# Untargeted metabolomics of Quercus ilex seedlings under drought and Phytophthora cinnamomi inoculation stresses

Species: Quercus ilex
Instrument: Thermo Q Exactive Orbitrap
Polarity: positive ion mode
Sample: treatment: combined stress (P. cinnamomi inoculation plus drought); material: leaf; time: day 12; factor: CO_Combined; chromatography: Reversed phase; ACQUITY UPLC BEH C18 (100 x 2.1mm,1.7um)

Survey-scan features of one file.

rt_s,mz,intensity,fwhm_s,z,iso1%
284,371.1669,3.0e6,4,1,16
285,390.1152,5.7e6,3,1,17
285,206.0808,4.1e6,3,1,12
285,385.1597,3.1e6,2,1,18
285,263.0885,4.3e6,2,1,12
285,223.0962,3.3e6,3,1,13
285,137.0594,2.5e6,4,-,-
285,507.2403,2.4e6,3,1,24
285,241.1066,1.8e6,3,1,13
285,507.2040,2.0e6,4,1,21
285,593.1829,1.4e6,2,1,27
286,134.9962,4.7e6,2,-,-
286,401.1587,3.3e6,3,1,22
286,163.0386,2.3e6,3,1,10
286,375.1619,2.0e6,2,1,18
286,267.1562,3.4e6,2,1,15
286,409.1099,2.1e6,2,1,21
286,325.0888,1.9e6,3,1,16
287,407.1442,3.1e6,2,1,22
287,290.2321,2.8e6,2,1,18
287,262.2008,1.7e6,3,-,-
287,209.1533,1.3e7,3,1,15
287,545.1830,1.7e6,3,1,24
287,395.0942,1.1e7,3,1,17
287,105.0333,9.1e6,3,1,9
287,179.0699,8.9e6,3,1,13
287,390.1387,4.6e6,3,1,18
287,373.1123,3.7e6,2,1,18
287,355.1017,3.0e6,3,1,20
287,331.1170,2.3e6,3,1,17
287,516.2641,2.2e6,2,1,23
287,189.0542,1.5e6,3,-,-
288,471.2064,1.1e7,3,1,22
288,488.2329,9.9e6,2,1,21
288,317.1378,9.2e6,3,1,19
288,163.0750,8.6e6,3,1,11
288,563.1725,7.7e6,3,1,28
288,453.1958,4.9e6,3,1,23
288,255.0801,2.7e6,3,2,21
288,335.1330,2.4e6,3,1,17
288,239.0884,2.3e6,3,-,-
288,181.0857,1.9e6,3,-,-
288,501.1725,1.7e6,3,1,24
288,558.2173,1.7e6,3,1,27
288,145.0856,1.6e6,3,-,-
288,241.1429,1.5e6,3,-,-
288,309.1175,5.6e6,4,1,13
288,129.0543,5.0e6,7,1,7
288,395.1904,3.9e6,3,1,19
288,213.1117,3.1e6,3,1,13
288,85.0282,3.0e6,5,-,-
288,249.1328,2.2e6,3,-,-
288,147.0648,1.9e6,5,-,-
288,334.2217,1.8e6,3,1,19
288,233.1379,1.7e6,3,-,-
288,217.0723,1.7e6,3,2,22
288,448.1017,1.5e6,4,1,28
288,123.0437,2.5e6,4,-,-
288,179.1063,1.4e6,3,-,-
288,169.1220,1.1e7,3,1,11
288,443.0965,6.4e6,3,1,27
288,107.0853,5.4e6,5,-,-
288,195.1014,4.7e6,3,1,12
288,153.0543,3.4e6,4,1,9
288,109.0646,1.8e6,5,-,-
288,273.0753,1.7e6,3,1,15
288,113.0594,1.6e6,3,-,-
289,123.1166,1.1e7,3,1,10
289,197.1170,9.5e6,3,1,14
289,133.1009,8.5e6,3,1,11
289,109.1010,7.5e6,3,1,9
289,223.0936,5.0e6,3,1,11
289,204.1591,3.2e6,3,1,11
289,232.1903,2.6e6,3,1,13
289,271.0849,2.2e6,3,1,11
289,119.0853,2.0e6,4,-,-
289,233.0780,2.1e6,3,-,-
289,184.0965,1.4e6,3,-,-
289,365.1589,2.6e6,2,1,20
290,422.1074,2.9e6,3,1,20
290,549.1933,3.0e6,4,1,26
290,498.3640,2.8e6,3,1,27
290,467.1516,1.2e7,3,1,23
290,462.1960,5.0e6,2,1,20
290,427.1590,2.2e6,2,1,20
290,307.1018,1.4e6,2,-,-
291,431.0965,1.6e6,3,1,21
291,137.0958,8.5e6,3,1,9
291,252.0861,6.1e6,3,1,11
291,274.0680,2.3e6,3,1,15
291,161.1321,1.5e6,3,-,-
291,249.1092,6.5e6,3,1,13
291,227.1273,6.3e6,3,1,12
291,225.1480,5.7e6,3,1,14
291,387.2006,5.2e6,3,1,21
292,170.0570,2.5e6,3,-,-
292,171.1376,1.6e6,5,-,-
292,463.1776,9.9e6,3,1,22
292,134.9962,4.6e6,10,-,-
292,395.1692,2.4e6,2,1,21
292,219.1012,2.1e6,3,1,14
292,193.0857,7.5e6,3,1,13
292,409.1097,6.6e6,3,1,18
292,579.2036,4.8e6,3,1,33
292,404.1543,4.2e6,3,1,20
292,369.1173,3.2e6,3,1,17
292,211.0961,2.8e6,3,1,13
292,405.1724,2.4e6,3,1,19
292,429.2086,2.1e6,3,1,24
293,435.1277,3.8e6,3,1,22
293,593.1642,3.1e6,3,1,32
293,195.1376,1.4e6,2,-,-
293,439.1566,7.5e6,4,1,21
293,371.1669,2.2e6,4,1,19
294,434.2012,5.5e6,3,1,22
294,129.0543,3.4e6,2,-,-
294,492.1830,1.8e6,3,-,-
294,211.1300,8.6e6,4,1,10
294,184.0965,3.5e6,3,1,11
294,225.1092,3.3e6,4,1,10
294,153.1271,2.3e6,8,1,12
294,193.1194,1.8e6,2,-,-
294,135.1165,1.0e7,3,1,11
294,229.0855,3.0e6,3,1,16
295,379.1720,1.8e6,3,1,22
295,239.0884,1.8e6,3,-,-
295,516.2067,1.7e6,3,1,28
295,165.0907,1.3e7,3,1,11
295,137.0959,9.8e6,3,1,10
295,119.0853,4.5e6,3,1,9
295,153.0907,2.8e6,3,1,10
295,183.1012,2.4e6,4,1,13
295,218.1383,2.2e6,3,-,-
295,285.0641,2.0e6,3,1,15
295,121.0645,2.0e6,3,-,-
295,201.1119,1.9e6,3,1,12
295,155.1063,1.8e6,4,1,10
295,147.0801,1.7e6,3,-,-
296,249.1117,9.9e6,3,1,15
296,419.1516,8.6e6,3,1,19
296,109.0646,2.8e6,6,1,7
296,473.1984,2.2e6,7,1,25
296,605.2193,2.1e6,3,1,32
296,265.1405,1.9e6,5,-,-
296,267.1222,1.7e6,3,1,15
296,433.1460,1.5e6,3,1,24
296,107.0489,6.1e6,3,1,8
296,305.0650,3.0e6,3,1,18
296,303.1334,2.9e6,2,1,19
296,292.2302,2.7e6,2,2,30
296,583.4530,1.4e6,2,1,43
296,149.0958,1.1e7,3,1,10
296,307.1146,7.2e6,2,1,16
296,189.0882,4.8e6,3,1,11
296,227.1636,2.9e6,3,1,13
296,249.1456,2.8e6,2,1,14
296,319.1170,2.5e6,3,1,20
296,212.1039,2.0e6,3,-,-
296,437.2348,1.5e6,3,1,22
296,341.0990,1.4e6,2,-,-
297,209.1533,9.1e6,3,1,14
297,195.1013,4.8e6,3,1,10
297,167.0699,4.4e6,3,1,9
297,211.0962,3.8e6,3,1,10
297,267.1561,3.7e6,2,1,14
297,447.1980,2.8e6,2,1,23
297,233.0779,1.9e6,2,-,-
297,285.1328,1.6e6,3,-,-
297,355.1720,2.3e6,3,1,18
297,165.0543,4.0e6,3,1,12
297,147.0437,3.9e6,3,1,11
297,179.0699,3.6e6,3,1,10
297,129.0543,3.1e6,5,-,-
297,311.1935,1.5e6,3,1,19
297,475.1203,1.4e6,3,1,28
298,365.1336,8.0e6,3,1,18
298,93.0697,3.1e6,5,1,9
298,260.2328,1.4e6,3,-,-
298,134.9962,4.3e6,2,-,-
298,114.0911,4.2e6,3,1,7
298,471.3532,1.6e6,3,1,26
298,359.1693,2.9e6,3,1,18
298,105.0697,2.3e6,4,1,10
299,433.1309,7.3e6,3,1,18
299,107.0853,7.0e6,4,1,8
299,181.0857,5.6e6,3,1,11
299,531.2038,4.3e6,4,1,23
299,271.0848,4.1e6,3,1,13
299,232.1902,2.2e6,4,1,13
299,127.1115,2.1e6,3,-,-
299,221.0779,1.6e6,3,-,-
299,250.2008,1.5e6,3,-,-
299,428.1755,1.4e6,2,-,-
299,179.1063,1.8e6,3,-,-
300,219.0989,7.8e6,3,1,12
300,249.1117,3.8e6,3,-,-
300,515.1865,2.8e6,3,1,26
300,359.0754,1.7e6,3,1,20
300,537.1682,1.7e6,3,1,24
300,141.0907,1.6e6,5,-,-
